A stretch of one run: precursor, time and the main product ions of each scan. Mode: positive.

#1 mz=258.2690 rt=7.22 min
130.933(87);
134.979(73);
145.048(77);
165.163(67);
174.174(92);
176.030(92);
178.995(67);
200.196(87);
218.946(73);
224.945(81);
234.937(75);
236.089(92);
238.945(88);
240.273(85);
249.127(100);
256.277(52)

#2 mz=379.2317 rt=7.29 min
107.005(3);
126.040(4);
140.044(4);
142.942(4);
165.097(4);
192.075(3);
194.129(10);
208.065(4);
209.112(4);
223.131(27);
224.133(7);
225.128(4);
226.957(3);
235.137(4);
239.093(4);
241.157(5);
261.142(7);
267.190(8);
267.269(4);
268.193(3);
270.916(4);
277.166(4);
279.160(10);
280.156(5);
291.166(4);
313.210(4);
313.695(4);
314.172(4);
321.199(4);
331.219(4);
337.105(5);
357.797(3);
358.987(5);
375.047(3);
377.169(6);
377.230(100)

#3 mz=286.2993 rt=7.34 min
65.937(4);
97.101(4);
122.054(5);
153.983(6);
169.201(5);
173.101(6);
182.114(5);
205.920(6);
213.148(6);
217.113(4);
220.064(5);
220.933(5);
240.921(5);
242.025(4);
248.948(7);
252.095(7);
258.894(4);
260.173(5);
266.198(5);
268.298(12);
269.298(6);
276.152(5);
284.177(5);
284.256(4);
284.295(12);
284.331(100)

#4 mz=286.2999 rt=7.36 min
66.000(5);
91.047(4);
124.065(6);
141.169(5);
179.110(4);
180.027(6);
198.210(5);
213.047(5);
220.935(5);
229.120(5);
229.955(5);
238.951(6);
243.238(6);
244.942(5);
249.193(4);
253.878(5);
255.822(4);
265.238(4);
268.298(9);
284.293(8);
284.331(100)

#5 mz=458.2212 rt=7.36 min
87.023(8);
113.044(7);
150.060(7);
152.051(7);
161.040(7);
163.054(7);
168.089(6);
196.153(10);
203.142(8);
215.108(6);
219.026(7);
220.117(6);
224.139(8);
229.074(7);
278.145(8);
310.186(7);
314.181(8);
321.191(7);
322.173(7);
323.697(9);
324.200(10);
332.204(64);
333.206(23);
333.256(7);
349.178(12);
349.222(8);
350.216(20);
351.216(11);
364.278(7);
378.245(100);
379.251(24);
380.245(10);
381.285(7);
390.005(6);
391.201(7);
412.189(8)

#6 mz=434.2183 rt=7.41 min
107.050(100);
129.056(66);
162.012(71);
176.097(73);
227.968(63);
252.169(66);
263.187(70);
283.243(68);
316.200(76);
320.230(61);
336.162(61);
346.187(63);
366.146(66);
373.253(81);
386.230(61);
390.148(85);
390.198(83);
417.238(68);
417.368(61);
427.311(64);
431.273(56);
431.783(63);
432.147(66);
432.220(63);
432.258(51)

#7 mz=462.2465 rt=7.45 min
107.966(59);
117.868(59);
220.109(50);
222.136(50);
225.172(54);
228.915(78);
239.949(72);
243.290(64);
259.929(47);
264.930(51);
273.193(65);
288.915(65);
320.222(51);
321.234(61);
327.226(57);
340.129(62);
379.248(69);
387.298(57);
394.895(49);
399.194(57);
399.317(53);
402.825(55);
414.177(50);
421.198(50);
423.263(47);
439.278(43);
460.249(100);
460.326(45)

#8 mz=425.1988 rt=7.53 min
129.038(69);
141.011(47);
197.131(58);
220.174(53);
220.932(58);
235.060(51);
249.149(51);
255.212(57);
263.019(45);
267.206(62);
271.207(47);
285.027(53);
286.912(47);
288.922(96);
315.149(47);
329.145(49);
332.885(47);
333.223(48);
334.183(53);
345.205(42);
348.862(64);
365.196(88);
385.188(100);
397.458(53);
397.803(52);
407.330(79);
413.963(57);
422.224(45);
422.307(40);
422.686(57);
423.435(61)

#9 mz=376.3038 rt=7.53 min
123.079(58);
248.029(55);
248.977(64);
254.926(70);
299.050(53);
318.142(67);
326.169(55);
330.113(67);
361.196(100);
374.178(49)

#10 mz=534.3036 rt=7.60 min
133.979(8);
159.076(10);
194.934(6);
205.084(7);
210.088(8);
216.143(7);
226.951(13);
231.155(7);
258.184(7);
270.892(7);
308.859(8);
324.829(8);
326.874(7);
332.864(7);
351.283(6);
358.244(7);
386.278(6);
388.289(6);
414.870(7);
419.146(6);
424.374(8);
424.878(7);
452.242(100);
453.247(25);
454.235(12);
454.752(7);
455.236(8);
456.090(8);
493.323(6);
495.042(7);
495.330(7);
506.229(8);
528.813(6);
531.385(24);
531.994(7);
532.324(7)

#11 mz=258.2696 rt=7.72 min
50.924(64);
155.179(55);
163.156(63);
178.990(67);
188.978(48);
189.166(80);
215.921(58);
216.931(89);
217.151(86);
226.153(72);
238.171(59);
256.205(66);
256.263(100);
256.313(89)

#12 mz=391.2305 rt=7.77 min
97.009(17);
107.048(16);
109.065(17);
143.110(19);
144.083(17);
145.902(15);
151.960(15);
161.095(23);
162.034(15);
178.068(100);
179.077(16);
180.059(16);
189.068(24);
195.123(16);
203.076(16);
216.079(25);
232.109(16);
239.130(15);
272.108(50);
276.116(18);
279.067(18);
300.932(19);
313.177(16);
322.166(28);
330.156(16);
334.190(16);
340.169(42);
341.182(22);
342.168(21);
350.913(23);
354.052(19);
358.182(33);
378.225(16);
388.244(22);
389.155(21);
389.240(21)

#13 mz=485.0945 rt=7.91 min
160.914(45);
177.166(54);
220.937(51);
226.952(37);
235.118(47);
255.218(49);
264.131(49);
270.968(53);
278.905(45);
288.927(59);
290.266(58);
292.894(50);
296.913(56);
323.207(49);
324.274(51);
371.150(40);
394.844(53);
406.160(64);
417.311(47);
418.898(51);
424.903(46);
428.835(45);
438.856(45);
468.307(56);
482.218(47);
482.254(33);
482.301(45);
482.388(55);
482.716(58);
482.792(65);
483.176(67);
483.211(46);
483.247(100);
483.337(68)

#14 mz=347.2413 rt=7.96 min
120.080(44);
126.035(55);
128.952(52);
178.070(94);
235.240(54);
236.912(44);
237.121(44);
250.934(60);
253.167(50);
259.166(49);
276.149(46);
303.883(38);
304.174(70);
320.906(100);
326.229(47);
345.177(45);
345.215(47);
345.242(77)

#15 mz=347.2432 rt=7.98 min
140.154(94);
151.046(59);
151.122(64);
197.013(54);
218.920(100);
232.027(53);
234.136(50);
262.068(61);
262.174(57);
270.113(87);
286.174(61);
291.947(67);
304.164(99);
304.197(54);
319.158(53);
322.248(51);
327.118(51);
335.166(84);
345.221(59)

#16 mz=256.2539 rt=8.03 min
111.062(80);
114.090(100);
121.097(91);
125.003(75);
130.121(62);
131.004(68);
140.919(73);
158.928(62);
205.036(64);
211.988(64);
212.243(79);
217.031(91);
222.119(93);
231.928(66)

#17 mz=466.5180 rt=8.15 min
158.975(84);
242.208(71);
262.929(71);
265.138(88);
274.053(84);
328.921(100);
353.272(65);
355.211(86);
370.336(71);
383.220(78);
389.279(78);
401.181(92);
401.344(76);
419.187(71)

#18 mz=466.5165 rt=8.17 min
128.954(70);
221.176(77);
223.066(55);
244.976(70);
262.916(55);
270.303(56);
300.873(53);
319.891(53);
329.246(55);
343.190(100);
353.273(92);
362.931(71);
404.148(64);
436.988(59)

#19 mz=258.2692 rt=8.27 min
99.117(25);
105.070(26);
107.966(19);
147.121(21);
149.117(29);
161.128(22);
178.984(23);
179.003(22);
188.983(24);
189.164(24);
190.166(20);
191.997(20);
204.127(22);
208.182(27);
214.082(21);
215.067(23);
241.134(29);
256.266(100)

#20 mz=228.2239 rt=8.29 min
66.916(35);
98.098(100);
109.098(43);
123.112(37);
131.001(39);
135.044(43);
139.157(53);
145.017(41);
145.926(35);
174.058(40);
184.818(53);
194.124(39);
196.128(42);
210.228(44);
212.144(54);
221.146(94);
222.145(37);
226.093(36)

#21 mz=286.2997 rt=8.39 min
155.180(38);
156.987(27);
205.204(35);
220.935(100);
230.889(29);
247.005(28);
252.171(40);
260.967(26);
268.307(33);
269.293(28);
284.288(32);
284.334(30)

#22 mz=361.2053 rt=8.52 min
119.952(24);
139.061(29);
140.051(24);
150.031(27);
153.059(27);
158.963(82);
174.127(24);
184.910(30);
192.080(28);
224.164(34);
226.956(26);
244.880(23);
263.126(26);
264.144(23);
296.169(27);
303.302(29);
304.203(42);
328.265(24);
332.204(100);
336.199(28);
359.108(33);
359.224(24)

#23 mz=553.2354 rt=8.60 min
132.986(80);
177.112(61);
210.108(80);
226.948(100);
232.904(80);
243.269(68);
264.928(63);
284.913(70);
288.925(71);
310.916(70);
360.893(77);
419.181(63);
444.837(75);
470.264(68);
489.029(80);
505.318(54);
507.187(71);
539.549(88);
551.370(66)

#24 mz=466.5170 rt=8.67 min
192.861(78);
200.949(84);
211.015(90);
214.245(86);
222.118(73);
225.044(73);
271.318(76);
297.002(84);
306.168(86);
322.913(80);
341.183(78);
353.270(84);
354.266(71);
362.919(80);
383.816(100);
391.788(73);
392.178(73);
392.225(71);
397.156(78);
403.212(73);
423.865(69);
454.200(78);
464.755(90)

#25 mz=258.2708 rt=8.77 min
127.146(60);
131.001(46);
145.117(51);
158.970(58);
166.917(56);
177.131(61);
177.163(52);
178.991(45);
189.165(46);
194.091(54);
241.274(43);
256.267(100)

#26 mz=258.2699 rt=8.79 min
128.149(35);
142.963(34);
178.987(19);
185.126(33);
188.985(27);
189.160(38);
190.983(34);
207.176(32);
208.136(27);
212.144(29);
223.744(35);
240.263(28);
256.214(27);
256.268(100);
256.295(40)

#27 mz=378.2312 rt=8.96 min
138.032(14);
147.037(13);
151.076(15);
165.060(12);
177.057(15);
178.067(12);
194.104(15);
206.100(16);
208.105(14);
211.238(14);
222.130(16);
224.146(26);
226.962(15);
232.073(15);
262.161(19);
290.154(24);
291.153(13);
293.203(15);
295.204(14);
298.217(26);
304.205(12);
308.163(12);
332.204(100);
333.209(30);
350.210(13);
376.315(12)

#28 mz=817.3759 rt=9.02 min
158.961(5);
346.893(3);
361.229(5);
366.126(2);
367.126(4);
394.144(3);
402.185(3);
412.130(5);
412.181(4);
414.143(3);
438.423(3);
439.979(3);
440.168(100);
440.706(3);
441.173(18);
442.164(51);
443.170(7);
444.166(3);
451.095(3);
586.442(4);
655.786(4);
746.753(3);
764.579(4);
789.383(3)

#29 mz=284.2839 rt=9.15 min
102.090(100);
103.094(38);
109.963(37);
113.067(56);
115.076(50);
116.106(99);
123.890(47);
141.128(37);
150.140(42);
158.146(38);
158.961(38);
186.197(70);
202.986(52);
229.039(38);
232.880(42);
241.163(41);
242.134(41);
242.286(47);
242.828(62);
247.243(39);
268.295(41);
282.192(41);
282.277(39)

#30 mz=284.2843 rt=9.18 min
80.894(61);
95.046(70);
111.101(67);
158.958(70);
177.128(70);
187.076(67);
188.068(56);
200.197(64);
225.229(56);
227.202(72);
232.133(77);
237.142(58);
240.276(70);
243.955(59);
265.219(75);
282.274(100)

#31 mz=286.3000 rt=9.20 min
145.994(14);
170.929(11);
266.289(13);
268.303(27);
273.114(12);
284.294(100);
284.332(13)

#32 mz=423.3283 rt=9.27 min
135.120(100);
206.111(80);
216.925(76);
288.919(53);
362.695(100);
381.892(76);
384.861(84)

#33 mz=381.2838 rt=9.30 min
76.055(9);
109.101(100);
127.110(10);
158.970(11);
163.113(12);
164.051(11);
220.150(15);
240.143(9);
245.157(9);
254.157(11);
294.203(10);
303.225(10);
304.203(9);
308.223(10);
310.169(9);
320.218(19);
320.724(12);
329.726(9);
332.217(13);
333.208(19);
334.190(9);
341.229(10);
342.246(12);
343.750(11);
344.751(10);
364.039(14);
364.787(15);
365.344(15);
369.864(12);
378.251(26);
378.291(18);
378.353(9);
378.796(18);
378.953(10);
379.249(46);
379.297(11)

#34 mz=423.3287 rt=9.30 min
158.965(53);
161.928(40);
218.911(38);
220.933(42);
244.889(43);
254.290(40);
288.813(45);
288.925(100);
381.297(40);
383.293(48);
384.288(36);
403.284(44)

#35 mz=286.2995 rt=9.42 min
198.901(14);
213.149(16);
218.109(12);
220.937(11);
234.024(12);
238.945(12);
239.041(13);
259.035(12);
268.297(14);
284.293(100);
284.327(24)

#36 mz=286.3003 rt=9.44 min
111.116(30);
146.138(23);
155.171(31);
220.934(69);
230.094(27);
243.148(28);
247.230(29);
257.180(33);
278.755(25);
284.166(29);
284.295(100);
284.327(25)

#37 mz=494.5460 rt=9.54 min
137.836(20);
158.961(22);
226.953(94);
238.942(25);
242.283(24);
270.314(16);
276.954(31);
288.921(49);
290.273(22);
317.071(20);
356.908(24);
362.933(17);
381.296(100);
382.303(27);
424.891(22);
425.137(26);
430.291(21);
471.815(28);
472.789(24);
492.504(23);
492.551(21)

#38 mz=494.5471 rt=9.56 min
156.989(23);
158.963(23);
212.977(22);
226.954(90);
234.130(23);
242.278(21);
257.088(24);
288.917(70);
294.926(18);
304.179(27);
305.243(26);
334.896(26);
356.913(35);
362.343(25);
362.942(23);
381.298(100);
382.303(21);
394.721(23);
424.896(54);
425.865(25);
461.727(23);
471.201(23);
489.826(21);
492.549(70)

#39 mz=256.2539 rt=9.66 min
111.118(71);
116.967(79);
185.205(81);
189.156(90);
190.006(81);
190.959(100);
202.986(81);
207.078(67);
208.122(73);
215.892(75);
231.031(73);
231.055(67);
250.887(75)

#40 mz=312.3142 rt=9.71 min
200.100(57);
242.288(41);
255.175(67);
270.276(71);
281.178(52);
310.312(100)

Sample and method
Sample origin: Cyanobacteria
Acquired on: maXis
Preparation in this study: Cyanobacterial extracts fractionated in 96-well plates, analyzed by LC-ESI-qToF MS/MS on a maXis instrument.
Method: LC-ESI-qToF MS/MS, maXis
Study: Cyanobacteria
MassIVE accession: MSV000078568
